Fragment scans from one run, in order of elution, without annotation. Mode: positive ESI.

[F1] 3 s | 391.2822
- [113.0658]=39
- [148.9340]=89
- [166.9795]=19
- [261.0193]=20
- [279.1196]=100
- [373.1939]=4

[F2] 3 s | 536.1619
- [149.0442]=53
- [167.0547]=13
- [221.0835]=12
- [223.0628]=10
- [281.0501]=69
- [299.0606]=100
- [341.0168]=9
- [344.9750]=23
- [359.0271]=15
- [415.0349]=43

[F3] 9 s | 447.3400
- [99.1221]=11
- [141.0846]=75
- [149.0489]=9
- [289.0307]=84
- [307.1827]=32
- [402.2509]=9
- [429.2033]=22
- [430.3166]=14
- [431.0676]=100
- [431.6774]=6

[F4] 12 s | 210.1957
- [137.1338]=3
- [139.0882]=27
- [150.1378]=2
- [152.1444]=2
- [153.1937]=7
- [165.1104]=100
- [167.1612]=18
- [183.1034]=3
- [192.1963]=7
- [193.1879]=13

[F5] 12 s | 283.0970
- [171.0418]=2
- [173.0120]=2
- [188.0684]=1
- [191.0231]=26
- [201.0186]=6
- [212.0681]=1
- [242.0986]=4
- [242.1114]=4
- [254.1026]=14
- [283.0970]=100

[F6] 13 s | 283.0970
- [199.0807]=8
- [224.8095]=5
- [238.2057]=6
- [239.0872]=5
- [240.0779]=8
- [241.0695]=10
- [247.1360]=12
- [254.0192]=100
- [265.1262]=56
- [266.1051]=13

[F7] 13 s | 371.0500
- [111.0435]=13
- [128.9530]=70
- [129.0544]=11
- [195.0350]=100
- [279.9557]=14
- [284.1492]=17
- [285.0071]=11
- [327.1935]=34
- [328.1794]=13
- [355.0680]=12

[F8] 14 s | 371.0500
- [129.0175]=29
- [146.9470]=28
- [241.2123]=29
- [259.1551]=100
- [327.2484]=28
- [328.2345]=31
- [337.3076]=16
- [353.2789]=13
- [354.3243]=18
- [355.1202]=43

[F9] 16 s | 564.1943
- [155.0704]=28
- [298.1693]=29
- [491.4594]=57
- [492.7442]=54
- [500.8778]=36
- [501.7679]=32
- [521.4388]=93
- [537.4105]=35
- [546.4764]=100
- [547.3578]=75

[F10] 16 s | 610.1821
- [149.0442]=46
- [221.0833]=56
- [239.0937]=22
- [281.0500]=35
- [285.0083]=100
- [299.0604]=48
- [344.9749]=16
- [355.0684]=94
- [400.9832]=25
- [418.9945]=19

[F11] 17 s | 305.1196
- [166.1459]=58
- [184.0026]=32
- [202.0118]=52
- [212.0062]=33
- [219.0775]=43
- [234.0593]=49
- [234.0884]=100
- [276.1414]=46
- [281.9529]=66
- [288.2685]=31

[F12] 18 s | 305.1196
- [137.0354]=32
- [219.0452]=56
- [234.1678]=74
- [245.1203]=34
- [260.1550]=37
- [261.1779]=44
- [262.2173]=87
- [264.0690]=20
- [287.2025]=100
- [288.2424]=72

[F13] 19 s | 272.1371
- [98.9751]=4
- [158.0217]=8
- [184.0373]=4
- [185.0451]=6
- [186.0529]=8
- [212.0683]=100
- [228.0872]=28
- [229.0461]=4
- [229.0951]=56
- [272.1372]=17

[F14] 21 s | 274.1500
- [190.0842]=3
- [201.0163]=8
- [203.0317]=100
- [214.0642]=6
- [214.0839]=10
- [230.1026]=8
- [231.0630]=4
- [231.1097]=8
- [274.1526]=23

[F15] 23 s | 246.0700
- [158.0220]=8
- [186.0533]=16
- [201.0167]=9
- [203.0320]=100

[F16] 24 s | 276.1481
- [161.0013]=5
- [192.0796]=5
- [203.0116]=34
- [205.0271]=100
- [206.0791]=7
- [216.0793]=11
- [231.0431]=4
- [232.0979]=11
- [233.0583]=8
- [233.1059]=4

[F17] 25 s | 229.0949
- [140.9953]=17
- [144.0187]=30
- [159.0057]=59
- [169.0264]=16
- [185.0451]=100
- [187.0367]=26
- [188.0684]=16
- [197.0324]=20
- [212.0682]=20
- [229.0952]=49

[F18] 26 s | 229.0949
- [155.0858]=5
- [157.1398]=2
- [169.0244]=3
- [171.9607]=6
- [185.0041]=29
- [185.9226]=10
- [188.0657]=17
- [211.1310]=12
- [212.0154]=100
- [212.9263]=3

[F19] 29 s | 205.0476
- [98.1372]=5
- [145.0389]=6
- [149.0175]=14
- [161.0816]=35
- [163.0803]=19
- [163.9137]=100
- [177.0788]=6
- [182.0277]=10
- [186.1495]=9
- [188.0546]=31

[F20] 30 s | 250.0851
- [179.0687]=5
- [189.9352]=4
- [191.1049]=3
- [204.9125]=8
- [206.0544]=43
- [206.9581]=100
- [222.1822]=4
- [223.0807]=4
- [232.0865]=11
- [233.1089]=5

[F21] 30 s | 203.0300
- [142.1586]=25
- [143.9985]=6
- [144.0188]=7
- [159.0059]=10
- [159.0219]=14
- [159.0422]=19
- [161.0214]=12
- [171.0170]=7
- [201.0163]=32
- [203.0317]=100

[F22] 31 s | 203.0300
- [114.0784]=21
- [116.1506]=7
- [142.1185]=33
- [143.1432]=17
- [157.1042]=6
- [159.0874]=17
- [161.9766]=100
- [175.0613]=5
- [184.2228]=6
- [185.0612]=11

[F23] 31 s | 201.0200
- [142.0031]=18
- [157.0266]=39
- [159.0059]=13
- [159.9696]=28
- [160.0135]=11
- [173.9928]=4
- [175.0369]=4
- [177.9801]=8
- [185.0327]=6
- [201.0162]=100

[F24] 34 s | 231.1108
- [143.0108]=7
- [146.0344]=31
- [161.0012]=12
- [164.0448]=13
- [178.0240]=11
- [187.0406]=18
- [187.0606]=100
- [190.0841]=11
- [214.0839]=27
- [231.1105]=66

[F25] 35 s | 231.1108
- [158.9755]=5
- [161.8839]=4
- [171.1337]=6
- [174.1140]=17
- [185.2040]=3
- [187.0179]=47
- [187.9854]=11
- [190.0767]=41
- [213.1885]=8
- [214.0844]=100

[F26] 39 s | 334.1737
- [113.0961]=15
- [246.0429]=46
- [252.0467]=14
- [263.2435]=16
- [274.0253]=100
- [274.9820]=18
- [289.2068]=21
- [292.9829]=26
- [316.2009]=38
- [317.2908]=28

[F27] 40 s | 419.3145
- [127.0619]=43
- [149.0083]=12
- [274.1304]=8
- [275.1307]=100
- [293.1299]=26
- [304.8525]=6
- [359.1440]=11
- [375.1616]=6
- [401.2039]=18
- [402.2213]=9

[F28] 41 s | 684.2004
- [149.0443]=28
- [221.0835]=35
- [225.0420]=28
- [239.0936]=18
- [285.0082]=19
- [299.0614]=16
- [341.0164]=63
- [355.0682]=62
- [359.0272]=100
- [429.0863]=36

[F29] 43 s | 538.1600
- [149.0444]=78
- [151.0411]=21
- [281.0504]=64
- [282.0508]=33
- [283.0476]=65
- [299.0609]=90
- [300.0618]=30
- [301.0582]=100
- [346.9726]=28
- [417.0333]=70

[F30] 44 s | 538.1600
- [281.0885]=9
- [282.0506]=8
- [282.9791]=13
- [433.3412]=2
- [505.1562]=42
- [520.3640]=10
- [521.1875]=100

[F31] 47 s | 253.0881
- [182.0829]=10
- [193.0507]=12
- [195.0031]=21
- [197.0386]=16
- [209.0595]=25
- [210.0683]=9
- [211.0851]=17
- [211.8813]=14
- [217.1238]=30
- [235.1437]=100

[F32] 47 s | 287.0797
- [97.0048]=4
- [111.0204]=2
- [149.1196]=3
- [177.0669]=100
- [205.0474]=21
- [225.0138]=2
- [227.0294]=7
- [227.0796]=4
- [259.9698]=9
- [287.0812]=39

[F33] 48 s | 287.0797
- [176.9858]=100
- [205.0401]=53
- [227.0916]=100
- [228.0829]=7
- [241.2461]=6
- [245.0646]=12
- [245.9781]=12
- [260.0357]=5
- [269.1549]=41
- [270.1442]=23

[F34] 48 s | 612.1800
- [149.0441]=22
- [221.0836]=33
- [223.0792]=14
- [285.0082]=26
- [287.0057]=23
- [299.0602]=17
- [301.0587]=15
- [355.0678]=67
- [356.0684]=45
- [357.0661]=100

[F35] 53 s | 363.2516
- [99.0705]=27
- [148.9653]=21
- [205.0217]=12
- [247.1597]=100
- [265.2054]=17
- [305.1122]=4
- [317.7598]=6
- [319.0728]=5
- [345.1518]=38
- [346.1941]=10

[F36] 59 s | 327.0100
- [98.9839]=100
- [174.9914]=33
- [251.0005]=6

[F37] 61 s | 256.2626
- [123.1131]=18
- [150.0892]=18
- [184.2310]=15
- [192.1718]=15
- [197.0853]=22
- [211.0926]=47
- [214.9634]=17
- [220.2804]=26
- [238.1490]=100
- [239.2103]=84

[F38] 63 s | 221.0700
- [150.1334]=22
- [161.0087]=46
- [163.0612]=25
- [165.0930]=28
- [175.9751]=23
- [177.0396]=13
- [179.0973]=85
- [193.1923]=37
- [203.1865]=100
- [204.0905]=31

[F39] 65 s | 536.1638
- [149.0443]=53
- [167.0547]=12
- [221.0836]=13
- [223.0628]=10
- [281.0502]=71
- [299.0608]=100
- [341.0168]=9
- [344.9753]=21
- [359.0277]=14
- [415.0352]=42

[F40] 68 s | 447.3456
- [99.1173]=15
- [141.0552]=74
- [149.0365]=11
- [289.0928]=100
- [307.1249]=35
- [385.0397]=6
- [387.1578]=7
- [429.1877]=20
- [430.0197]=7
- [431.0652]=68

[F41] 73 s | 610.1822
- [149.0443]=16
- [221.0835]=28
- [239.0942]=14
- [281.0503]=13
- [285.0087]=28
- [299.0607]=19
- [355.0686]=100
- [400.9832]=12
- [415.0344]=9
- [418.9943]=8

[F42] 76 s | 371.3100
- [111.1018]=4
- [128.9765]=30
- [146.9672]=26
- [241.1453]=30
- [259.1517]=100
- [328.8118]=21
- [329.9650]=4
- [353.1630]=8
- [354.1156]=7
- [355.1225]=24

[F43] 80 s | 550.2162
- [221.0572]=44
- [295.0968]=22
- [369.1125]=35
- [443.0953]=14
- [477.0030]=5
- [505.0859]=6
- [516.9091]=7
- [531.7137]=18
- [533.0477]=100
- [533.9295]=9

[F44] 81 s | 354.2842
- [103.0927]=100
- [175.0793]=69
- [267.0723]=5
- [294.2799]=4
- [296.2695]=3
- [309.3198]=5
- [311.1279]=4
- [318.3530]=3
- [319.2760]=8
- [337.3490]=37

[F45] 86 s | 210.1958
- [105.9708]=15
- [123.9814]=23
- [138.9923]=6
- [139.1225]=42
- [149.0129]=28
- [150.0207]=20
- [165.1371]=5
- [165.9917]=75
- [193.1345]=3
- [210.1956]=100

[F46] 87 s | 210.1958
- [110.0446]=8
- [124.0440]=7
- [139.1438]=50
- [150.0335]=100
- [152.0454]=9
- [166.0562]=25
- [169.0251]=14
- [182.2059]=30
- [192.0551]=71
- [193.1263]=23

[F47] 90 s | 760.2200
- [281.0744]=77
- [282.0303]=53
- [282.9815]=29
- [429.0365]=32
- [430.1766]=36
- [431.1215]=50
- [503.1504]=31
- [504.1119]=66
- [505.1788]=100
- [575.5931]=28

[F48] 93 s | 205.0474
- [133.0644]=7
- [135.0061]=21
- [144.9350]=21
- [149.1164]=30
- [156.9631]=6
- [159.0364]=7
- [159.9487]=8
- [161.0867]=11
- [163.9276]=100
- [187.1659]=46

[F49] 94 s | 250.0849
- [165.1691]=6
- [188.0834]=8
- [190.1525]=8
- [205.1176]=6
- [206.0633]=27
- [207.0157]=100
- [209.0358]=8
- [223.1793]=4
- [232.1689]=25
- [241.1788]=9

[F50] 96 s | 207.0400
- [71.0990]=11
- [133.1440]=6
- [145.9966]=9
- [151.1519]=12
- [161.1621]=21
- [162.9647]=7
- [164.1077]=15
- [165.0441]=7
- [166.0188]=9
- [189.1467]=100

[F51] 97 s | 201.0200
- [118.9670]=10
- [125.9718]=9
- [142.0030]=36
- [157.0265]=51
- [159.0058]=28
- [159.9695]=40
- [160.0136]=22
- [173.9928]=10
- [177.9799]=13
- [201.0161]=100

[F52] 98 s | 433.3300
- [98.9839]=100
- [149.0228]=5
- [185.9466]=2
- [208.9517]=20
- [210.9492]=27
- [215.7589]=2
- [320.9202]=5
- [388.0595]=3
- [394.4315]=2
- [411.6900]=2

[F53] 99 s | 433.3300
- [127.1514]=13
- [141.0652]=13
- [210.9911]=16
- [275.2574]=13
- [289.2771]=26
- [293.1892]=13
- [320.8977]=95
- [322.9054]=100
- [370.2191]=13
- [415.4727]=28

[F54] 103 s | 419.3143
- [126.9952]=61
- [148.9767]=13
- [275.1071]=100
- [293.2316]=33
- [359.0602]=5
- [374.0532]=10
- [376.9368]=5
- [389.3504]=4
- [401.2378]=23
- [402.0645]=6

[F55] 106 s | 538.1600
- [149.0443]=100
- [151.0411]=30
- [281.0503]=55
- [282.0509]=27
- [283.0474]=61
- [299.0606]=78
- [300.0608]=39
- [301.0580]=90
- [346.9729]=39
- [417.0349]=22

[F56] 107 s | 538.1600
- [280.9896]=10
- [281.9919]=4
- [283.0710]=10
- [504.1938]=3
- [505.0794]=46
- [506.1614]=2
- [521.0600]=100
- [522.1259]=2

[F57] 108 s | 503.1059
- [280.9881]=86
- [281.7362]=25
- [415.1020]=100
- [439.8866]=51
- [443.2115]=20
- [457.5422]=19
- [458.3805]=48
- [484.5492]=46
- [485.2978]=30
- [486.1878]=33

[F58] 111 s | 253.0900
- [111.0246]=7
- [175.0087]=13
- [195.0697]=36
- [197.1533]=22
- [207.1776]=15
- [211.0378]=13
- [217.2153]=20
- [225.2094]=8
- [235.1196]=100
- [235.9985]=7

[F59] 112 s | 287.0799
- [177.1335]=100
- [203.0582]=4
- [205.1243]=20
- [222.9651]=6
- [225.1292]=4
- [227.1433]=26
- [242.0056]=3
- [245.1717]=8
- [269.1793]=24
- [270.1480]=20

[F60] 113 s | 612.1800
- [149.0443]=25
- [221.0835]=34
- [239.0932]=19
- [285.0085]=33
- [287.0064]=21
- [299.0610]=16
- [355.0685]=67
- [356.0693]=39
- [357.0665]=100
- [402.9828]=17

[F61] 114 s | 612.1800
- [221.1346]=6
- [281.0027]=8
- [355.0210]=57
- [355.9774]=34
- [356.9856]=100
- [371.1450]=5
- [373.0678]=6
- [579.2042]=13
- [594.1544]=7
- [595.1204]=14

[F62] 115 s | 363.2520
- [99.0932]=27
- [149.0400]=12
- [205.0964]=5
- [245.7611]=4
- [247.0497]=100
- [265.1249]=12
- [299.9589]=4
- [303.1577]=5
- [345.0326]=19
- [346.1752]=10

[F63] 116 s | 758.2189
- [149.0444]=62
- [221.0841]=33
- [225.0418]=23
- [281.0507]=63
- [299.0610]=100
- [341.0166]=35
- [344.9755]=18
- [355.0681]=30
- [359.0276]=51
- [415.0364]=47

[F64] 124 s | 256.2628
- [168.1263]=15
- [196.8596]=11
- [198.0181]=17
- [209.2137]=12
- [214.8330]=22
- [215.9249]=13
- [220.2458]=23
- [228.1831]=11
- [238.1244]=100
- [239.2238]=48

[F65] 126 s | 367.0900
- [123.0085]=6
- [291.2544]=6
- [304.0877]=7
- [307.3474]=10
- [308.9160]=100
- [310.9199]=6
- [323.1785]=15
- [331.3520]=8
- [340.1360]=38
- [349.2422]=74

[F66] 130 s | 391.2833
- [113.0845]=32
- [148.9459]=93
- [166.9847]=19
- [260.9994]=26
- [279.0803]=100
- [345.3015]=2
- [373.2284]=4
- [374.0440]=2

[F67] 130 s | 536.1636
- [149.0444]=53
- [167.0548]=14
- [221.0835]=13
- [223.0627]=10
- [281.0502]=72
- [299.0608]=100
- [341.0164]=9
- [344.9751]=22
- [359.0275]=17
- [415.0354]=45

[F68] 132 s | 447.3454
- [85.0794]=10
- [99.1087]=17
- [141.0509]=81
- [148.9743]=11
- [289.0345]=100
- [307.1395]=37
- [402.1650]=9
- [429.1135]=13
- [429.7693]=7
- [431.0566]=87

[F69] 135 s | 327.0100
- [98.9839]=100
- [174.9914]=32
- [250.9991]=4
- [283.0360]=2

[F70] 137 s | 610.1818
- [149.0443]=16
- [221.0833]=24
- [239.0939]=14
- [281.0499]=13
- [285.0085]=28
- [299.0607]=18
- [355.0685]=100
- [400.9839]=12
- [415.0356]=8
- [418.9941]=5

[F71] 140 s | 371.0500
- [111.0905]=7
- [128.9731]=35
- [146.9669]=31
- [195.0471]=9
- [241.1007]=30
- [259.1070]=100
- [311.1502]=9
- [328.9764]=40
- [352.9976]=24
- [355.0325]=30

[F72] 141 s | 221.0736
- [136.1720]=11
- [161.1756]=12
- [163.1575]=13
- [165.1420]=19
- [175.1034]=20
- [176.0774]=17
- [179.9548]=10
- [192.1811]=10
- [193.2281]=9
- [203.1487]=100

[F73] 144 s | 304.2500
- [123.0587]=12
- [222.1133]=12
- [233.0412]=18
- [244.0444]=12
- [244.9819]=18
- [259.1126]=15
- [260.1813]=18
- [277.0767]=13
- [286.2869]=47
- [287.1577]=100

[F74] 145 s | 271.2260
- [127.1080]=12
- [185.0862]=14
- [211.1698]=9
- [215.1163]=10
- [225.0625]=14
- [226.2236]=11
- [228.0793]=11
- [235.2546]=12
- [253.1713]=100
- [254.0956]=20

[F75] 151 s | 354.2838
- [103.0751]=100
- [119.0696]=5
- [163.1331]=4
- [247.0913]=5
- [285.0087]=13
- [294.9890]=8
- [309.0052]=7

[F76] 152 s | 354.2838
- [102.9941]=100
- [175.0429]=63
- [266.9590]=8
- [283.1857]=4
- [295.0192]=5
- [309.0959]=16
- [312.8034]=3
- [313.8902]=4
- [318.2037]=3
- [337.1690]=39

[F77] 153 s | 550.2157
- [221.0466]=42
- [295.0884]=23
- [369.2224]=40
- [443.1797]=19
- [452.0867]=12
- [487.2808]=15
- [516.8548]=7
- [531.5062]=10
- [532.2936]=26
- [533.1461]=100

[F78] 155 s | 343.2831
- [119.0503]=25
- [231.1907]=71
- [240.3009]=57
- [243.2512]=40
- [251.2688]=19
- [279.9738]=18
- [298.2235]=100
- [301.0475]=21
- [325.2133]=65
- [326.3658]=29

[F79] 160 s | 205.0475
- [85.0932]=26
- [121.0951]=38
- [123.0846]=11
- [145.0138]=100
- [146.0596]=38
- [147.0888]=12
- [149.0960]=18
- [155.1965]=11
- [187.1712]=99
- [188.0695]=61

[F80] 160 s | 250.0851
- [162.0146]=1
- [171.0222]=2
- [173.0375]=2
- [190.0459]=2
- [205.0087]=2
- [207.0244]=14
- [208.0748]=2
- [223.9760]=19
- [241.9868]=47
- [250.0850]=100

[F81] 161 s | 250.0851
- [176.1254]=7
- [193.0015]=7
- [194.0651]=6
- [205.2146]=9
- [206.0352]=12
- [207.0101]=25
- [208.0542]=8
- [214.0793]=12
- [232.1601]=100
- [233.1249]=12

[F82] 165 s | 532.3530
- [319.1084]=4
- [375.1710]=100
- [431.2334]=80
- [487.2957]=28
- [532.3530]=5

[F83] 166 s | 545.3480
- [380.2018]=17
- [464.3624]=43
- [488.3673]=17
- [489.1884]=30
- [501.0291]=16
- [526.7697]=17
- [527.4568]=100
- [528.2180]=25
- [536.9504]=18
- [545.3537]=46

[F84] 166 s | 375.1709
- [263.0461]=100
- [319.1089]=84
- [375.1715]=19

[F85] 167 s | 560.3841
- [388.4062]=4
- [431.2786]=19
- [459.3070]=3
- [479.3198]=7
- [487.3041]=100
- [497.3541]=9
- [504.2542]=5
- [515.3947]=11
- [542.3633]=20
- [543.3083]=21

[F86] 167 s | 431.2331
- [263.0457]=10
- [319.1086]=60
- [375.1709]=100

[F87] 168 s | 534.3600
- [321.1158]=3
- [375.1701]=16
- [376.1741]=78
- [377.1771]=97
- [431.2378]=4
- [432.2363]=44
- [433.2396]=100
- [488.3021]=5
- [489.3018]=40
- [534.3592]=9

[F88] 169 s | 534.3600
- [431.3075]=2
- [432.2741]=14
- [433.2528]=19
- [487.5595]=5
- [488.3661]=40
- [489.3023]=100
- [489.9448]=6

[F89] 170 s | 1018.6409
- [341.1780]=26
- [403.3884]=30
- [709.4431]=30
- [893.3380]=27
- [895.7115]=25
- [956.6416]=33
- [973.7013]=53
- [974.3914]=39
- [1000.7733]=100
- [1001.8165]=24

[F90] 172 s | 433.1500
- [215.1680]=8
- [223.0197]=7
- [244.9982]=11
- [271.2030]=2
- [279.1297]=23
- [321.0120]=24
- [335.1683]=16
- [376.2162]=13
- [377.1332]=100
- [378.1250]=4

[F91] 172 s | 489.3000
- [320.1119]=7
- [321.1138]=7
- [375.1676]=10
- [376.1743]=57
- [377.1769]=100
- [432.2379]=9
- [433.2397]=35

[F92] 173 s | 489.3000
- [376.1859]=8
- [377.1729]=11
- [431.3077]=3
- [432.2705]=30
- [433.2302]=100
- [434.0490]=3

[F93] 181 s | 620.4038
- [448.1625]=7
- [449.2383]=8
- [467.1560]=17
- [539.3666]=16
- [557.4198]=12
- [563.9780]=16
- [575.3248]=23
- [576.3795]=9
- [602.3297]=92
- [603.4117]=100

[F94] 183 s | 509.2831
- [337.2512]=85
- [446.3429]=11
- [449.2546]=13
- [453.2239]=62
- [454.2528]=21
- [464.3351]=22
- [473.4038]=33
- [490.4177]=16
- [491.2696]=100
- [492.2975]=24

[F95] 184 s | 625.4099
- [296.1304]=17
- [339.3454]=19
- [440.4554]=41
- [506.3264]=11
- [544.5101]=11
- [562.3994]=13
- [565.3453]=16
- [606.6716]=17
- [607.4146]=100
- [608.2351]=53

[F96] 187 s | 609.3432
- [123.0509]=3
- [354.9985]=11
- [431.2206]=7
- [487.2492]=100
- [488.0593]=3
- [549.1518]=3
- [590.7466]=3
- [591.6051]=12
- [592.3797]=7

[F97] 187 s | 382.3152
- [95.0852]=4
- [101.0961]=2
- [103.0751]=100
- [109.1005]=4
- [119.0702]=4
- [185.0970]=12
- [338.1903]=3
- [364.2826]=3
- [382.3171]=4

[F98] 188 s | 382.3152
- [103.0256]=100
- [175.0490]=60
- [319.3066]=4
- [322.2759]=4
- [337.1880]=27
- [338.1477]=5
- [346.3125]=6
- [347.2635]=6
- [364.2470]=44
- [365.2161]=18

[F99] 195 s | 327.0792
- [89.0723]=13
- [133.0239]=37
- [174.9298]=11
- [177.0781]=21
- [221.0742]=15
- [239.1654]=12
- [250.9478]=100
- [283.1310]=10
- [295.2228]=5
- [309.1867]=23

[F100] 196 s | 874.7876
- [575.4995]=52
- [671.6507]=33
- [689.5695]=35
- [746.3334]=45
- [787.5553]=54
- [815.6488]=59
- [842.3450]=50
- [856.6515]=65
- [857.5739]=100
- [861.7646]=56

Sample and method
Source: Mus musculus
MS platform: LTQ Orbitrap Velos
Sample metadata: time: 2 days; method: lipidomics LC-MS/MS positive mode, LTQ Orbitrap Velos; material: lung
Project: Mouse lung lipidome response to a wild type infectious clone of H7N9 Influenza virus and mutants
